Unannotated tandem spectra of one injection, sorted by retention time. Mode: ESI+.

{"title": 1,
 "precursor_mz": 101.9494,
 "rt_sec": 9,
 "moz": [101.950,75.974,64.015,60.986,71.951,60.047,75.001,74.930,75.934,77.041],
 "abundance": [1.00,0.05,0.03,0.03,0.02,0.01,0.01,0.01,0.01,0.01]}

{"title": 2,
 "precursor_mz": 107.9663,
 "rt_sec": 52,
 "moz": [107.966,81.936,68.981,93.980,92.996,92.020,80.945],
 "abundance": [1.00,0.08,0.04,0.03,0.02,0.01,0.01]}

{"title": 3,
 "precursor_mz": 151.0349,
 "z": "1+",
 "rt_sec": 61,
 "moz": [68.982,66.018,110.008,70.979,68.016,67.020,69.983,111.010,112.007,82.015],
 "abundance": [1.00,0.86,0.58,0.22,0.21,0.15,0.12,0.11,0.11,0.05]}

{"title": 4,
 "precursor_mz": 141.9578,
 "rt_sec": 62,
 "moz": [141.958,101.950,97.968,85.972,110.010,125.984,126.998,113.978,99.967,87.968],
 "abundance": [1.00,0.60,0.54,0.45,0.19,0.14,0.12,0.09,0.08,0.07]}

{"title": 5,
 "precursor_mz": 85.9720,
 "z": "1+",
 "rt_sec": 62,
 "moz": [72.081,68.994,55.957,71.929,81.938,72.936],
 "abundance": [1.00,0.11,0.10,0.07,0.07,0.04]}

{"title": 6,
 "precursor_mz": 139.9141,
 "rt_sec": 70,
 "moz": [139.915,91.025],
 "abundance": [1.00,0.05]}

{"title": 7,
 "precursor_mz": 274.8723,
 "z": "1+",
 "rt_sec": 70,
 "moz": [122.925,124.922,207.969,189.963,164.928,168.960],
 "abundance": [1.00,0.17,0.13,0.11,0.04,0.03]}

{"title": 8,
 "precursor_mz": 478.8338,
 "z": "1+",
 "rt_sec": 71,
 "moz": [122.924,190.911,258.900,124.920,185.986,139.918,185.956,207.046,201.932,259.979],
 "abundance": [1.00,0.24,0.17,0.17,0.14,0.14,0.13,0.09,0.08,0.08]}

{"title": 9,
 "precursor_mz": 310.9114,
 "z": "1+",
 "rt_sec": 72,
 "moz": [106.950,90.976,86.096,169.988,185.958,168.961,244.008,184.936,91.052,201.933],
 "abundance": [1.00,0.48,0.42,0.41,0.31,0.30,0.29,0.27,0.17,0.16]}

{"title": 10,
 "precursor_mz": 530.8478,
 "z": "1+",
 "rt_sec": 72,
 "moz": [316.981,201.934,223.947,185.956,239.919,370.934,463.967,169.985,222.025,318.971],
 "abundance": [1.00,0.64,0.48,0.32,0.26,0.20,0.20,0.20,0.18,0.17]}

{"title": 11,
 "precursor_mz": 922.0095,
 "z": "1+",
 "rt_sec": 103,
 "moz": [922.009,204.091,601.086,617.118,838.109,294.087,789.979,324.055,615.151,651.100],
 "abundance": [1.00,0.26,0.26,0.26,0.25,0.22,0.20,0.19,0.19,0.16]}

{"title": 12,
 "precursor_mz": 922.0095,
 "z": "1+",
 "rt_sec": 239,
 "moz": [922.005,811.677,789.980,653.222,326.177,145.047,307.084,539.505,779.300,292.068],
 "abundance": [1.00,0.11,0.09,0.08,0.06,0.06,0.04,0.04,0.04,0.04]}

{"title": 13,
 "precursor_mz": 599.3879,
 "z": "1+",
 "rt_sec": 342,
 "moz": [407.225,599.388,310.177,216.122,195.111,302.190,178.066,70.067,213.118,126.054],
 "abundance": [1.00,0.37,0.32,0.28,0.24,0.23,0.21,0.19,0.18,0.17]}

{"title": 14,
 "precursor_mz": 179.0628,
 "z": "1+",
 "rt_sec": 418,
 "moz": [179.063,164.040,163.035,97.968,106.065,132.064,138.090,165.041,119.057,138.963],
 "abundance": [1.00,0.41,0.07,0.06,0.05,0.05,0.04,0.04,0.03,0.03]}

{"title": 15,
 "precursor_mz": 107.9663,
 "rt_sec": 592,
 "moz": [107.967,55.016,66.017,69.983,79.055,84.010],
 "abundance": [1.00,0.04,0.03,0.02,0.02,0.01]}

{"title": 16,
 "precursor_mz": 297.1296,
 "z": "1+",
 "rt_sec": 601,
 "moz": [123.080,297.134,85.028,111.044,99.044,86.097,165.092,209.077,97.065,155.071],
 "abundance": [1.00,0.93,0.85,0.72,0.63,0.61,0.61,0.59,0.56,0.54]}

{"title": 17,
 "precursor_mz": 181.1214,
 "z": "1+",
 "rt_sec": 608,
 "moz": [101.950,123.080,124.082,97.968],
 "abundance": [1.00,1.00,0.17,0.11]}

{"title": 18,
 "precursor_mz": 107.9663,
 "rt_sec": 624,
 "moz": [107.966,77.016,81.067,66.017,83.048,66.048],
 "abundance": [1.00,0.03,0.03,0.02,0.01,0.01]}

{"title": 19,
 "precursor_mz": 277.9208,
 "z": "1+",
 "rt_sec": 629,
 "moz": [107.966,97.065,115.075,57.033,123.081,125.059,59.047,193.116,122.096,165.089],
 "abundance": [1.00,0.10,0.10,0.06,0.06,0.05,0.05,0.04,0.04,0.04]}

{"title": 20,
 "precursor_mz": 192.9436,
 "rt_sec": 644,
 "moz": [107.967,192.944,109.971,95.048],
 "abundance": [1.00,0.35,0.03,0.03]}

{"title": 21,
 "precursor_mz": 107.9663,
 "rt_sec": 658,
 "moz": [107.967,83.089,67.024,81.069,92.999,67.052,81.936],
 "abundance": [1.00,0.04,0.02,0.02,0.01,0.01,0.01]}

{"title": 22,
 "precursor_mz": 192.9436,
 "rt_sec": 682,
 "moz": [107.967,192.943,89.056],
 "abundance": [1.00,0.42,0.03]}

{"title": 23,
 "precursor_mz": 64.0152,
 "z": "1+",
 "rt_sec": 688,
 "moz": [63.024,63.927,64.464],
 "abundance": [1.00,0.43,0.33]}

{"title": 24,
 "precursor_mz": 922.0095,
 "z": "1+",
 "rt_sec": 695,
 "moz": [922.004,647.283,65.018,604.094,583.199,302.058,497.024,221.132,902.356,751.267],
 "abundance": [1.00,0.13,0.13,0.13,0.12,0.12,0.12,0.11,0.11,0.10]}

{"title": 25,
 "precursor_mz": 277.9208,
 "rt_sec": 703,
 "moz": [277.921,192.944,107.966,122.095,261.131,245.134,160.029,243.121,97.064,237.114],
 "abundance": [1.00,0.59,0.48,0.10,0.06,0.05,0.05,0.05,0.04,0.04]}

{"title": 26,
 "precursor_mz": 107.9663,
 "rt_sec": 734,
 "moz": [107.967,81.069,83.082],
 "abundance": [1.00,0.03,0.02]}

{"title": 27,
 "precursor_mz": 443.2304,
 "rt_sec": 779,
 "moz": [443.231,274.780,428.162,369.139,429.239,102.126,155.068,315.069,361.190,397.990],
 "abundance": [1.00,0.03,0.03,0.02,0.02,0.02,0.02,0.02,0.02,0.02]}

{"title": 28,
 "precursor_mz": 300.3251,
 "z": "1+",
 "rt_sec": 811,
 "moz": [300.326,240.231,60.079,74.096,241.230,271.146,93.067,183.003,142.091,207.096],
 "abundance": [1.00,0.16,0.04,0.02,0.02,0.01,0.01,0.01,0.01,0.01]}

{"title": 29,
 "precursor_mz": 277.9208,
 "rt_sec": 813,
 "moz": [277.921,107.967,192.944,243.126,169.083,128.115,237.113,261.171,245.096,239.087],
 "abundance": [1.00,0.72,0.53,0.06,0.04,0.04,0.04,0.04,0.03,0.03]}

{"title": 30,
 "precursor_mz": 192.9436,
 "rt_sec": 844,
 "moz": [107.966,192.944,167.069,137.090,121.099,175.070],
 "abundance": [1.00,0.36,0.05,0.04,0.04,0.03]}

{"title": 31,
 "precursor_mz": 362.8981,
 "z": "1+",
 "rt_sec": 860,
 "moz": [107.967,192.943,101.059,74.096,127.073,99.044,131.069,109.064,111.040,97.066],
 "abundance": [1.00,0.06,0.06,0.06,0.05,0.05,0.04,0.04,0.04,0.04]}

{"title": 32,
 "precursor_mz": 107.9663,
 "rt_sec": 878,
 "moz": [107.967,83.082,55.018,106.058,55.053,88.975,81.070],
 "abundance": [1.00,0.02,0.02,0.02,0.01,0.01,0.01]}

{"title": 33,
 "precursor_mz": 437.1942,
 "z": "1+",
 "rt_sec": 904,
 "moz": [437.193,74.096,107.968,137.054,97.063,102.126,123.039,111.081,169.046,121.062],
 "abundance": [1.00,0.14,0.12,0.12,0.12,0.11,0.10,0.09,0.08,0.08]}

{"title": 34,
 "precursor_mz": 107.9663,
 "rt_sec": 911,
 "moz": [107.967,81.070,79.041,59.049],
 "abundance": [1.00,0.03,0.02,0.01]}

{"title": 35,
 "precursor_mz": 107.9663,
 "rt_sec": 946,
 "moz": [107.967,81.072,80.983,69.072],
 "abundance": [1.00,0.04,0.01,0.01]}

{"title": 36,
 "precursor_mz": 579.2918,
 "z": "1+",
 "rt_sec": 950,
 "moz": [301.139,122.096,74.096,302.145,123.043,64.976,223.090,121.063,97.064,99.044],
 "abundance": [1.00,0.26,0.25,0.24,0.19,0.15,0.15,0.12,0.11,0.11]}

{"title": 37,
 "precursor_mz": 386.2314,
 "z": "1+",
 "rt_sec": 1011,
 "moz": [386.232,74.097,148.002,255.120,195.097,95.084,123.077,137.056,322.270,83.086],
 "abundance": [1.00,0.13,0.13,0.11,0.07,0.07,0.07,0.07,0.06,0.06]}

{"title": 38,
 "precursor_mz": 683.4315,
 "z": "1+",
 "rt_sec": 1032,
 "moz": [683.432,184.075,341.017,355.068,429.088,107.087,95.083,139.106,356.069,221.081],
 "abundance": [1.00,0.11,0.09,0.08,0.08,0.08,0.06,0.06,0.06,0.06]}

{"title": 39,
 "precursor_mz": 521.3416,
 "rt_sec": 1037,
 "moz": [521.340,184.073,101.055,122.099,480.435,375.222,454.194,489.093,492.871,482.349],
 "abundance": [1.00,0.05,0.03,0.03,0.02,0.02,0.02,0.02,0.02,0.02]}

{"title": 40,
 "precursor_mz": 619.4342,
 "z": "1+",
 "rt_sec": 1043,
 "moz": [619.438,184.073,104.108,123.041,137.056,122.098,89.060,185.076,74.095,297.094],
 "abundance": [1.00,0.89,0.09,0.08,0.08,0.07,0.07,0.07,0.06,0.04]}

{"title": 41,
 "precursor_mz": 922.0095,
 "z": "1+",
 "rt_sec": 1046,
 "moz": [284.328,922.011,184.072,104.104,179.097,123.066,256.292,391.306,329.282,542.304],
 "abundance": [1.00,0.72,0.63,0.41,0.33,0.31,0.31,0.29,0.26,0.26]}

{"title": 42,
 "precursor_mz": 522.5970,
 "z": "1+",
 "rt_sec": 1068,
 "moz": [522.596,184.074,104.108,185.078,122.099,121.053,177.110,127.112,111.077,137.053],
 "abundance": [1.00,0.58,0.06,0.03,0.03,0.03,0.02,0.02,0.02,0.02]}

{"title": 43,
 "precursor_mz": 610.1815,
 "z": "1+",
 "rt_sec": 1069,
 "moz": [355.069,221.083,356.070,73.047,281.050,357.067,147.065,266.997,184.072,282.053],
 "abundance": [1.00,0.41,0.40,0.30,0.25,0.24,0.22,0.19,0.15,0.10]}

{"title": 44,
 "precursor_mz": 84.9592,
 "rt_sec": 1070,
 "moz": [84.960,56.944,67.055,55.958],
 "abundance": [1.00,0.02,0.02,0.01]}

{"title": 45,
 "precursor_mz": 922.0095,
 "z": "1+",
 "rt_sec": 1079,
 "moz": [922.014,289.001,123.112,417.230,544.327,619.461,355.073,486.280,509.268,386.925],
 "abundance": [1.00,0.39,0.33,0.29,0.27,0.26,0.22,0.20,0.20,0.20]}

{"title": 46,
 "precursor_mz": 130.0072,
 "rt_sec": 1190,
 "moz": [130.009,101.948,84.960,99.924,101.964,88.981,88.949,103.952,97.967,103.928],
 "abundance": [1.00,0.16,0.12,0.11,0.09,0.08,0.07,0.06,0.06,0.05]}

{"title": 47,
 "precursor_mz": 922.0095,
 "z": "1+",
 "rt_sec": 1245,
 "moz": [922.005,789.971,186.071,781.799],
 "abundance": [1.00,0.10,0.06,0.02]}

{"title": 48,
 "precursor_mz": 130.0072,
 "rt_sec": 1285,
 "moz": [130.008,88.982,88.953,84.959,101.941,112.956,100.931,101.950,104.944,86.016],
 "abundance": [1.00,0.16,0.11,0.07,0.07,0.06,0.06,0.06,0.04,0.04]}

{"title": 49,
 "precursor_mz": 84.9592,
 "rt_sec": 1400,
 "moz": [84.960,55.957,56.942,69.990,57.941,56.047,57.960,60.045],
 "abundance": [1.00,0.10,0.06,0.04,0.03,0.01,0.01,0.01]}

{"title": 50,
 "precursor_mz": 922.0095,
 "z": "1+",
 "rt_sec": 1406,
 "moz": [922.009,789.980,680.652,840.737],
 "abundance": [1.00,0.07,0.03,0.03]}

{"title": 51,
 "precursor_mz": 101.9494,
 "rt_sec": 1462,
 "moz": [101.949,64.015,75.973,60.986,61.008,82.022,71.949,72.986,75.924,91.006],
 "abundance": [1.00,0.07,0.06,0.03,0.03,0.03,0.02,0.02,0.02,0.01]}

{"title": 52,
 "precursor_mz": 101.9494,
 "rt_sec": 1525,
 "moz": [101.949,75.973,64.015,72.936,72.986,84.957,61.007,76.928,58.065,71.952],
 "abundance": [1.00,0.09,0.05,0.05,0.04,0.03,0.03,0.02,0.02,0.02]}

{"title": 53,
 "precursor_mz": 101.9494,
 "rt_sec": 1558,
 "moz": [101.950,75.973,60.985,61.007,64.015,83.981,55.955,61.040,82.018,84.961],
 "abundance": [1.00,0.12,0.11,0.07,0.03,0.03,0.03,0.03,0.02,0.01]}

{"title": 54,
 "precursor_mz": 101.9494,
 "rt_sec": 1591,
 "moz": [101.950,64.014,57.033,75.002,60.987,75.971,75.934,61.005,73.037,72.986],
 "abundance": [1.00,0.04,0.03,0.03,0.03,0.03,0.03,0.03,0.01,0.01]}

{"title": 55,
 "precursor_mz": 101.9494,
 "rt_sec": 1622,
 "moz": [101.950,60.986,75.973,64.016,61.007,58.929,56.964,71.951,73.958],
 "abundance": [1.00,0.08,0.04,0.03,0.02,0.01,0.01,0.01,0.01]}

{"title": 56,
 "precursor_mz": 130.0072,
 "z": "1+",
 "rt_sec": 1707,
 "moz": [88.981,84.959,60.987,86.017,88.014,71.952,101.947,90.978,73.030,77.038],
 "abundance": [1.00,0.22,0.14,0.12,0.11,0.10,0.06,0.06,0.05,0.05]}

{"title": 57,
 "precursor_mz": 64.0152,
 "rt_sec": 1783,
 "moz": [64.016,53.017,53.521,62.024],
 "abundance": [1.00,0.20,0.06,0.01]}

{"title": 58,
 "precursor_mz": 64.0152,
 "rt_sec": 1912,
 "moz": [64.016,53.018,53.522,56.964],
 "abundance": [1.00,0.23,0.03,0.01]}

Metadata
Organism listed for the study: Homo sapiens
Mass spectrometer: 6545 Q-TOF LC/MS
Preparation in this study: 5 million A549 cells extracted with cold methanol/water, lyophilized, redissolved in acetonitrile/water; Agilent 1290 UHPLC with Poroshell 120 SB-C18 column, Agilent 6545 Q-TOF.
Dataset: Metabolomics Workbench ST001610 - GNPS Control (DMSO 0.1%; v/v) and 10 uM DRB18 treated A549 lung cancer cells in vitro for 48 hours
